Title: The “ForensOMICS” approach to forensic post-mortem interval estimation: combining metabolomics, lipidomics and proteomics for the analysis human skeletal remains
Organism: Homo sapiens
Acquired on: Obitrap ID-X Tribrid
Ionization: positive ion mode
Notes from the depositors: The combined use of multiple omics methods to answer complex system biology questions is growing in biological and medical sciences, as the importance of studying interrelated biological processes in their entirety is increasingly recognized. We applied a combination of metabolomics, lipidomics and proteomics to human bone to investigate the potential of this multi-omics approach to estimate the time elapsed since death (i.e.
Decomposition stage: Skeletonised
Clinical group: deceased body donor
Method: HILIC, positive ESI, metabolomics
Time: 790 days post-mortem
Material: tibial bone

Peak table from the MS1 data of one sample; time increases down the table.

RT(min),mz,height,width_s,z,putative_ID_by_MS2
0.14,130.1585,1.3e6,2,-,
0.25,130.1585,1.8e6,10,-,
0.83,126.0544,5.5e5,2,-,C6H8NO2+
0.85,130.1586,2.0e6,23,-,
1.11,126.0545,6.9e5,45,-,C6H8NO2+
1.19,145.0966,4.4e5,91,1,
1.34,130.1585,1.6e6,14,-,
1.47,130.1585,1.0e6,2,-,
1.60,708.5095,1.0e7,4,1,
1.60,750.4047,1.1e6,4,1,
1.61,758.2194,4.3e5,4,1,
1.62,684.2007,8.5e5,4,1,
1.63,680.4781,1.6e7,6,1,
1.63,663.4519,1.4e7,6,1,
1.63,721.5046,1.4e7,4,1,
1.63,647.4572,2.6e6,4,1,
1.63,610.1823,1.4e6,4,1,
1.63,710.5161,1.1e6,6,1,
1.63,536.1639,9.4e5,4,1,
1.63,685.4335,9.2e5,6,1,
1.63,471.1042,8.2e5,5,1,
1.63,792.6031,3.9e5,5,1,
1.63,586.4366,3.3e5,6,-,
1.65,173.4621,3.4e5,5,-,
1.66,756.6172,5.6e5,5,1,
1.66,473.1018,4.6e5,5,-,
1.67,415.0420,1.4e6,4,1,
1.67,698.5756,1.2e6,4,1,
1.67,654.5497,1.1e6,4,1,
1.67,610.5233,9.1e5,4,1,
1.67,742.6020,9.0e5,4,-,
1.67,566.4974,6.7e5,4,1,
1.67,786.6280,5.9e5,5,-,
1.67,668.5653,5.4e5,5,1,
1.67,712.5915,5.3e5,5,1,
1.67,800.6432,4.3e5,5,1,
1.67,624.5390,3.8e5,5,1,
1.67,814.6222,3.3e5,5,-,
1.67,830.6543,3.3e5,5,1,
1.67,844.6692,3.3e5,5,1,
1.68,450.4145,8.9e5,5,1,
1.68,130.1585,7.8e5,13,-,
1.68,433.3879,6.9e5,4,1,
1.70,508.4558,2.5e6,6,1,
1.70,582.4921,2.2e6,5,1,
1.70,538.4663,2.0e6,5,1,
1.70,626.5183,1.8e6,5,1,
1.70,494.4405,1.7e6,5,1,
1.70,436.3988,1.6e6,6,1,
1.70,464.4300,1.5e6,5,1,
1.70,375.3466,1.2e6,4,1,
1.70,670.5445,1.2e6,4,1,
1.70,361.3306,1.0e6,4,1,
1.70,419.3725,9.9e5,5,1,
1.70,358.9793,9.8e5,3,1,
1.70,466.4091,9.0e5,5,1,
1.70,392.3731,8.8e5,5,1,
1.70,420.4041,8.0e5,3,1,
1.70,338.3407,7.9e5,5,1,
1.70,714.5705,6.4e5,3,1,
1.70,405.3569,6.3e5,3,1,
1.70,403.3776,4.9e5,4,1,
1.70,674.4606,4.2e5,4,1,
1.70,378.3575,3.7e5,6,1,
1.70,902.6739,3.7e5,5,1,
1.70,990.7270,3.5e5,6,1,
1.70,946.7006,3.4e5,4,1,
1.70,786.5907,3.3e5,4,1,
1.70,743.6055,3.3e5,5,-,
1.71,486.2921,2.7e6,5,-,
1.71,480.4248,2.4e6,6,1,
1.71,503.3186,2.4e6,5,1,
1.71,267.1711,2.1e6,5,1,
1.71,530.3462,2.0e6,5,1,
1.71,651.4713,1.4e6,5,-,
1.71,510.4350,7.9e5,5,1,
1.71,422.3834,7.0e5,5,1,
1.71,669.4819,6.4e5,4,1,
1.71,211.1087,5.8e5,5,-,
1.71,347.3149,4.5e5,5,1,
1.71,548.4064,4.1e5,7,-,
1.75,485.2886,8.8e6,5,-,C29H41O6+
1.75,502.3152,8.0e6,5,-,C29H44NO6+
1.75,543.3413,7.7e6,4,1,
1.75,684.5599,7.2e6,5,1,
1.75,640.5338,6.5e6,5,1,
1.75,596.5079,5.1e6,6,1,
1.75,568.4765,3.8e6,5,1,
1.75,552.4818,3.5e6,7,1,
1.75,524.4506,3.2e6,7,1,
1.75,394.3520,2.0e6,5,-,
1.75,333.2989,1.7e6,6,1,
1.75,377.3257,1.4e6,5,1,
1.75,350.3257,1.3e6,5,1,
1.75,319.2832,9.8e5,5,1,
1.75,496.4196,7.8e5,5,1,
1.75,452.3937,7.8e5,6,1,
1.75,408.3677,7.3e5,6,1,
1.75,652.4748,7.2e5,4,-,
1.75,529.4061,7.0e5,2,1,
1.75,601.4638,6.7e5,2,1,
1.75,557.4377,6.6e5,2,1,
1.75,554.4609,6.0e5,6,-,
1.75,487.2952,5.8e5,4,-,
1.75,573.4320,5.7e5,2,-,
1.75,443.3342,5.6e5,5,-,
1.75,526.3934,5.5e5,8,-,
1.75,570.4190,5.3e5,8,2,
1.75,578.4161,5.2e5,5,-,
1.75,534.3903,5.1e5,7,2,
1.75,689.5159,5.0e5,3,1,
1.75,614.9470,4.9e5,4,-,
1.75,645.4907,4.8e5,3,-,
1.75,592.4323,4.7e5,7,2,
1.75,636.4583,4.6e5,8,2,
1.75,733.5431,4.4e5,6,-,
1.75,337.1999,4.3e5,6,1,
1.75,727.5346,4.1e5,3,-,
1.75,512.3777,4.0e5,6,-,
1.75,399.3073,3.7e5,3,-,
1.75,507.2703,3.6e5,4,1,
1.75,776.4718,3.5e5,4,1,
1.75,364.3415,3.4e5,6,1,
1.75,962.6950,3.4e5,5,1,
1.76,336.3098,6.4e5,5,1,
1.78,438.3779,2.9e6,5,1,
1.78,380.3366,1.0e6,5,1,
1.78,305.2676,8.3e5,5,1,
1.78,363.3097,6.8e5,5,-,
1.78,151.0959,5.6e5,6,-,
1.78,283.2622,5.1e5,6,1,
1.78,322.2941,4.6e5,5,-,
1.78,395.3555,4.6e5,3,-,
1.79,482.4040,4.0e6,5,1,
1.79,612.5026,3.8e6,6,1,
1.79,424.3626,1.6e6,5,1,
1.79,291.2520,1.5e6,4,1,
1.79,540.4454,7.4e5,5,1,
1.79,614.4454,5.6e5,7,-,
1.79,328.3200,4.8e5,5,1,
1.79,556.4035,4.2e5,6,-,
1.79,540.4092,4.0e5,6,-,
1.79,352.3049,3.5e5,4,-,
1.79,864.5226,3.4e5,5,-,
1.80,772.6121,1.1e7,7,1,
1.80,728.5862,9.0e6,6,1,
1.80,656.5289,5.2e6,6,1,
1.80,526.4298,3.7e6,6,1,
1.80,512.4142,2.2e6,5,1,
1.80,468.3883,2.1e6,5,1,
1.80,342.2995,1.4e6,6,1,C20H40NO3+
1.80,658.4716,8.2e5,5,2,
1.80,584.4715,7.0e5,6,-,
1.80,249.2051,6.9e5,5,1,
1.80,672.4089,6.7e5,5,-,
1.80,628.4977,6.2e5,6,-,
1.80,300.2887,6.2e5,6,-,
1.80,192.1376,5.9e5,4,-,
1.80,335.2781,5.7e5,3,-,
1.80,702.4974,5.7e5,6,2,
1.80,308.2785,5.6e5,4,1,
1.80,702.5620,5.2e5,5,-,
1.80,666.4686,4.9e5,2,-,
1.80,628.3824,4.8e5,5,1,
1.80,680.9862,4.3e5,5,-,
1.80,600.4298,4.2e5,7,2,
1.80,584.4352,4.0e5,7,-,
1.80,622.4420,3.9e5,9,2,
1.80,644.4562,3.8e5,6,2,
1.80,488.3580,3.6e5,5,-,
1.80,628.4610,3.4e5,6,-,
1.81,126.0545,5.8e5,15,-,C6H8NO2+
1.81,293.1950,3.8e5,5,-,
1.81,725.0128,3.5e5,4,-,
1.82,570.4557,3.2e6,5,1,
1.82,710.4948,4.6e5,4,-,
1.82,532.3838,3.5e5,6,-,
1.83,904.6902,1.7e7,6,1,
1.83,860.6640,1.6e7,6,1,
1.83,816.6382,1.4e7,5,1,
1.83,832.6331,9.4e6,6,1,
1.83,788.6070,9.3e6,6,1,
1.83,744.5812,8.2e6,5,1,
1.83,700.5548,6.5e6,6,1,
1.83,594.4435,5.7e6,5,-,
1.83,614.4819,3.3e6,5,1,
1.83,395.3625,3.1e6,5,1,
1.83,658.5081,2.2e6,6,1,
1.83,556.4402,2.0e6,6,-,
1.83,600.4664,1.8e6,4,1,
1.83,760.4610,9.5e5,4,1,
1.83,453.4155,9.4e5,6,-,
1.83,716.4346,7.0e5,5,-,
1.83,804.4869,6.8e5,7,1,
1.83,672.5242,6.0e5,4,-,
1.83,629.4678,4.9e5,3,-,
1.83,768.5362,4.7e5,3,-,
1.83,746.5243,4.0e5,7,-,
1.83,688.4828,3.7e5,5,2,
1.83,747.5639,3.6e5,4,-,
